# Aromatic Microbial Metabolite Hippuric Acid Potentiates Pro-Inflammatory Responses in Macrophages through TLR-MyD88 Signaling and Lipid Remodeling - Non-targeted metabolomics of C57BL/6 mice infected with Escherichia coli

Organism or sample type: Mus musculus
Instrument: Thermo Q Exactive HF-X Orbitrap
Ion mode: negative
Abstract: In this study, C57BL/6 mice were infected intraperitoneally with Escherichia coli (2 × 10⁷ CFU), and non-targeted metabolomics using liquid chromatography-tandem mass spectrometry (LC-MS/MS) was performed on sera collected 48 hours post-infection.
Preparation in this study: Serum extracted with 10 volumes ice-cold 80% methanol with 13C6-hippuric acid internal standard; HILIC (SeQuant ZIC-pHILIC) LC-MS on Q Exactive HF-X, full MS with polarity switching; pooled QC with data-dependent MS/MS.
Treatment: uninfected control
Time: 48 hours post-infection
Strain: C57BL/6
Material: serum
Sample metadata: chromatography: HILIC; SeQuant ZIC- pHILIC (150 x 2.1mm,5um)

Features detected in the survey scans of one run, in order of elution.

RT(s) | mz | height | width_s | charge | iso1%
175 | 263.059 | 1.1e6 | 9 | - | -
175 | 129.030 | 7.6e5 | 9 | - | -
175 | 114.069 | 3.3e5 | 11 | - | -
175 | 90.019 | 2.8e5 | 10 | - | -
175 | 171.066 | 2.5e5 | 32 | - | -
176 | 435.244 | 4.9e5 | 20 | - | -
176 | 381.178 | 4.7e5 | 11 | 2 | 42
176 | 195.033 | 4.7e5 | 10 | - | -
176 | 484.260 | 4.2e5 | 16 | - | -
176 | 86.025 | 4.1e5 | 10 | - | -
176 | 259.130 | 3.0e5 | 8 | - | -
176 | 174.077 | 2.7e5 | 9 | - | -
176 | 146.025 | 2.4e5 | 6 | - | -
177 | 231.077 | 1.1e6 | 9 | - | -
177 | 124.053 | 4.9e5 | 8 | - | -
177 | 496.332 | 2.5e5 | 21 | - | -
178 | 378.242 | 4.4e6 | 19 | 1 | 17
178 | 158.061 | 4.3e5 | 9 | - | -
178 | 108.045 | 3.6e5 | 8 | - | -
178 | 295.130 | 2.8e5 | 11 | - | -
179 | 186.056 | 1.4e6 | 9 | 1 | 12
179 | 376.226 | 6.5e5 | 22 | - | -
179 | 82.954 | 4.2e5 | 10 | - | -
179 | 208.056 | 3.8e5 | 11 | - | -
179 | 183.068 | 3.5e5 | 8 | - | -
179 | 180.030 | 3.2e5 | 8 | - | -
179 | 142.066 | 2.9e5 | 9 | - | -
179 | 68.996 | 2.5e5 | 19 | - | -
180 | 277.119 | 3.5e5 | 20 | - | -
180 | 103.999 | 2.8e5 | 38 | - | -
181 | 179.035 | 2.2e6 | 6 | - | -
181 | 417.119 | 1.8e6 | 11 | 1 | 28
181 | 101.024 | 1.1e6 | 20 | - | -
181 | 380.257 | 9.0e5 | 38 | 1 | 22
183 | 180.034 | 5.1e5 | 18 | - | -
184 | 215.104 | 1.3e6 | 12 | 1 | 15
184 | 183.068 | 3.6e5 | 10 | - | -
184 | 146.061 | 3.5e5 | 13 | - | -
186 | 190.051 | 2.4e6 | 11 | 1 | 14
186 | 212.008 | 2.6e5 | 15 | - | -
186 | 137.987 | 2.5e5 | 28 | - | -
187 | 103.040 | 4.9e6 | 6 | - | -
187 | 87.045 | 1.9e6 | 11 | - | -
190 | 121.029 | 2.7e6 | 26 | 1 | 8
190 | 129.019 | 1.6e6 | 29 | - | -
190 | 107.050 | 1.1e6 | 15 | - | -
190 | 175.025 | 3.7e5 | 16 | - | -
190 | 284.163 | 2.7e5 | 10 | - | -
190 | 484.260 | 2.5e5 | 10 | - | -
190 | 106.042 | 2.5e5 | 12 | - | -
191 | 151.007 | 4.0e5 | 15 | - | -
191 | 115.004 | 2.5e5 | 15 | - | -
193 | 130.051 | 2.5e6 | 17 | - | -
193 | 158.127 | 2.9e5 | 46 | - | -
195 | 153.019 | 6.3e5 | 12 | - | -
195 | 147.066 | 4.8e5 | 32 | - | -
195 | 88.040 | 4.4e5 | 24 | - | -
195 | 290.063 | 3.2e5 | 15 | - | -
196 | 112.985 | 2.9e6 | 69 | - | -
196 | 222.077 | 1.2e6 | 16 | 1 | 17
196 | 227.067 | 1.2e6 | 12 | - | -
197 | 87.045 | 2.0e6 | 6 | - | -
197 | 170.997 | 5.4e5 | 28 | - | -
197 | 183.068 | 3.3e5 | 16 | - | -
198 | 95.980 | 6.9e5 | 43 | - | -
198 | 394.093 | 4.7e5 | 12 | - | -
198 | 215.073 | 2.7e5 | 15 | - | -
199 | 75.010 | 6.4e5 | 21 | - | -
199 | 460.260 | 5.1e5 | 16 | - | -
199 | 221.030 | 3.8e5 | 18 | - | -
200 | 219.175 | 4.7e6 | 74 | - | -
200 | 115.076 | 2.3e6 | 24 | - | -
200 | 167.021 | 6.5e5 | 13 | - | -
200 | 168.014 | 6.0e5 | 18 | - | -
200 | 96.977 | 4.4e5 | 62 | - | -
203 | 133.050 | 3.1e5 | 28 | - | -
203 | 154.045 | 2.6e5 | 19 | - | -
203 | 122.976 | 2.4e5 | 19 | - | -
204 | 178.051 | 3.4e6 | 12 | - | -
204 | 146.082 | 3.9e5 | 18 | - | -
204 | 115.021 | 2.5e5 | 6 | - | -
205 | 200.061 | 1.4e6 | 12 | - | -
205 | 319.048 | 5.4e5 | 13 | - | -
205 | 167.058 | 5.4e5 | 38 | - | -
205 | 238.987 | 2.9e5 | 9 | - | -
206 | 316.121 | 6.9e5 | 13 | - | -
206 | 243.135 | 5.8e5 | 62 | - | -
206 | 168.050 | 3.9e5 | 32 | - | -
207 | 247.063 | 4.7e5 | 10 | - | -
207 | 105.044 | 4.6e5 | 26 | - | -
208 | 89.011 | 9.4e5 | 6 | - | -
208 | 233.155 | 3.6e5 | 65 | - | -
209 | 89.018 | 4.4e6 | 6 | - | -
209 | 165.056 | 1.4e6 | 25 | - | -
211 | 221.012 | 4.8e6 | 4 | - | -
211 | 261.044 | 2.5e6 | 18 | 1 | 18
211 | 79.957 | 4.8e5 | 15 | - | -
211 | 248.080 | 4.2e5 | 9 | - | -
212 | 119.050 | 7.1e5 | 19 | - | -
212 | 281.099 | 3.8e5 | 13 | - | -
